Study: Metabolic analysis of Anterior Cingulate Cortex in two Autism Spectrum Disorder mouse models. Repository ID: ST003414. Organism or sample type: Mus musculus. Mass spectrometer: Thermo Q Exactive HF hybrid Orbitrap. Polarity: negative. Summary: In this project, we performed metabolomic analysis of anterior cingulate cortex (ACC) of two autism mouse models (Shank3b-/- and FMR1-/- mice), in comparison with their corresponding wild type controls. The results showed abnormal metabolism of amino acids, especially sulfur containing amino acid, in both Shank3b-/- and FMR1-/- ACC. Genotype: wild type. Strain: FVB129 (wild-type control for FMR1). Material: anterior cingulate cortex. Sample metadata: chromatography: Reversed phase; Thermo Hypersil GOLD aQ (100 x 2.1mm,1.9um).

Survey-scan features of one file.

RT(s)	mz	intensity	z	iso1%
65	162.935	1.1e5	-	-
65	279.938	1.1e5	-	-
65	132.945	1.0e5	-	-
65	349.863	9.9e4	-	-
66	301.925	8.3e5	-	-
66	247.937	5.6e5	-	-
66	202.950	5.1e5	-	-
66	217.017	4.9e5	-	-
66	283.914	2.5e5	-	-
66	191.068	2.5e5	-	-
66	656.658	2.1e5	-	-
66	496.883	2.1e5	1	52
66	495.885	2.0e5	-	-
66	494.887	1.8e5	-	-
66	292.945	1.8e5	-	-
66	289.948	1.7e5	-	-
66	106.929	1.7e5	-	-
66	293.943	1.7e5	-	-
66	586.937	1.7e5	1	53
66	156.945	1.6e5	-	-
66	159.958	1.6e5	-	-
66	631.059	1.4e5	-	-
66	190.975	1.4e5	-	-
66	250.933	1.4e5	-	-
66	415.921	1.3e5	-	-
66	439.965	1.3e5	-	-
66	489.077	1.3e5	-	-
66	414.922	1.2e5	-	-
66	273.002	1.1e5	-	-
66	553.028	1.0e5	-	-
67	332.007	4.9e5	-	-
67	213.900	4.6e5	-	-
67	331.009	4.1e5	-	-
67	381.959	3.6e5	-	-
67	432.932	3.6e5	-	-
67	433.930	3.0e5	-	-
67	229.047	2.7e5	-	-
67	523.036	2.7e5	1	44
67	300.927	2.5e5	-	-
67	579.028	2.3e5	-	-
67	348.106	2.3e5	-	-
67	338.067	1.9e5	-	-
67	204.945	1.8e5	-	-
67	434.929	1.7e5	-	-
67	116.921	1.5e5	-	-
67	174.934	1.4e5	-	-
67	249.953	1.1e6	-	-
67	271.972	9.4e5	-	-
67	261.073	9.1e5	1	9
67	423.984	9.0e5	-	-
67	290.946	5.5e5	-	-
67	214.929	4.8e5	-	-
67	248.956	4.7e5	-	-
67	247.058	4.1e5	-	-
67	211.966	4.0e5	-	-
67	257.078	3.5e5	-	-
67	170.940	3.0e5	-	-
67	318.975	2.8e5	-	-
67	328.927	2.7e5	-	-
67	243.063	2.5e5	-	-
67	100.934	2.5e5	-	-
67	435.943	2.5e5	-	-
67	373.057	2.0e5	-	-
67	578.903	1.9e5	-	-
67	318.095	1.8e5	-	-
67	304.062	1.1e5	-	-
67	257.240	1.1e5	-	-
67	304.079	1.1e5	-	-
68	389.954	1.1e6	-	-
68	161.007	9.9e5	-	-
68	282.954	9.5e5	-	-
68	405.010	8.9e5	-	-
68	112.938	8.8e5	-	-
68	364.980	8.4e5	-	-
68	401.051	6.6e5	-	-
68	306.941	6.6e5	-	-
68	332.032	5.8e5	-	-
68	267.901	5.2e5	-	-
68	289.962	5.0e5	-	-
68	291.977	4.8e5	-	-
68	154.966	4.5e5	-	-
68	363.983	4.4e5	-	-
68	239.961	4.1e5	-	-
68	179.892	4.0e5	-	-
68	218.016	3.9e5	-	-
68	285.911	3.7e5	-	-
68	210.029	3.2e5	-	-
68	332.111	2.8e5	-	-
68	336.017	2.2e5	-	-
68	264.906	2.1e5	-	-
68	282.917	1.9e5	-	-
68	521.984	1.5e5	-	-
69	344.917	1.2e6	-	-
69	197.895	1.1e6	-	-
69	289.033	1.0e6	-	-
69	327.938	9.4e5	-	-
69	319.044	9.1e5	-	-
69	179.885	8.0e5	-	-
69	344.040	7.4e5	-	-
69	407.028	7.4e5	-	-
69	112.041	6.8e5	-	-
69	212.911	6.3e5	-	-
69	293.991	5.2e5	-	-
69	330.045	4.7e5	-	-
69	425.916	4.7e5	-	-
69	180.901	4.7e5	-	-
69	447.960	4.7e5	-	-
69	210.992	4.6e5	-	-
69	377.014	4.3e5	-	-
69	207.015	4.1e5	-	-
69	176.890	3.4e5	-	-
69	148.965	2.8e5	-	-
69	182.997	1.9e5	-	-
69	382.017	1.8e5	-	-
69	352.969	1.6e5	-	-
69	174.738	1.4e5	-	-
69	173.348	1.3e5	-	-
69	311.002	1.2e5	-	-
70	158.926	1.1e6	-	-
70	175.038	8.7e5	-	-
70	266.968	8.7e5	-	-
70	285.927	7.4e5	-	-
70	378.013	6.3e5	-	-
70	299.943	6.1e5	-	-
70	357.001	5.9e5	-	-
70	288.950	5.4e5	-	-
70	262.985	4.9e5	-	-
70	321.986	4.8e5	-	-
70	241.060	4.7e5	-	-
70	271.106	4.7e5	-	-
70	247.972	4.4e5	-	-
70	261.987	3.5e5	-	-
70	297.071	3.2e5	-	-
70	189.052	2.2e5	-	-
70	173.235	2.1e5	-	-
70	174.852	1.9e5	-	-
70	309.975	1.1e6	-	-
70	333.060	9.4e5	-	-
70	300.050	8.5e5	-	-
70	230.008	8.3e5	-	-
70	272.018	8.2e5	-	-
70	337.043	7.8e5	-	-
70	477.908	6.5e5	-	-
70	395.905	6.5e5	-	-
70	256.045	6.3e5	-	-
70	599.099	6.1e5	-	-
70	295.032	5.5e5	-	-
70	196.023	5.2e5	-	-
70	368.060	5.2e5	-	-
70	241.013	4.1e5	-	-
70	140.977	4.1e5	-	-
70	391.034	4.0e5	-	-
70	171.007	3.5e5	-	-
70	260.089	3.1e5	-	-
70	420.900	2.9e5	-	-
70	165.020	2.5e5	-	-
70	243.028	2.2e5	-	-
70	203.068	2.2e5	-	-
71	267.964	1.0e6	-	-
71	239.017	1.0e6	-	-
71	401.939	9.9e5	-	-
71	174.048	9.7e5	-	-
71	477.878	9.6e5	-	-
71	188.057	8.7e5	-	-
71	341.944	8.6e5	-	-
71	317.040	7.8e5	-	-
71	331.957	7.5e5	-	-
71	275.945	7.3e5	-	-
71	273.039	7.1e5	-	-
71	309.048	6.8e5	-	-
71	228.050	6.8e5	-	-
71	331.056	6.8e5	-	-
71	214.034	6.6e5	-	-
71	289.946	6.5e5	-	-
71	499.860	6.3e5	-	-
71	447.064	5.7e5	-	-
71	209.031	4.8e5	-	-
71	222.016	4.7e5	-	-
71	405.051	4.5e5	-	-
71	250.032	4.1e5	-	-
71	463.037	4.0e5	-	-
71	154.013	3.8e5	-	-
71	228.065	3.8e5	-	-
71	236.016	3.6e5	-	-
71	164.958	3.1e5	-	-
71	160.062	3.0e5	-	-
71	399.995	2.9e5	-	-
71	353.038	2.8e5	-	-
71	339.022	2.6e5	-	-
71	260.999	2.6e5	-	-
71	133.028	2.2e5	-	-
72	204.005	1.0e6	-	-
72	287.009	9.8e5	-	-
72	307.074	9.2e5	-	-
72	184.002	8.6e5	-	-
72	611.146	7.8e5	-	-
72	189.989	7.3e5	-	-
72	224.925	7.1e5	-	-
72	613.142	6.6e5	-	-
72	156.926	5.9e5	-	-
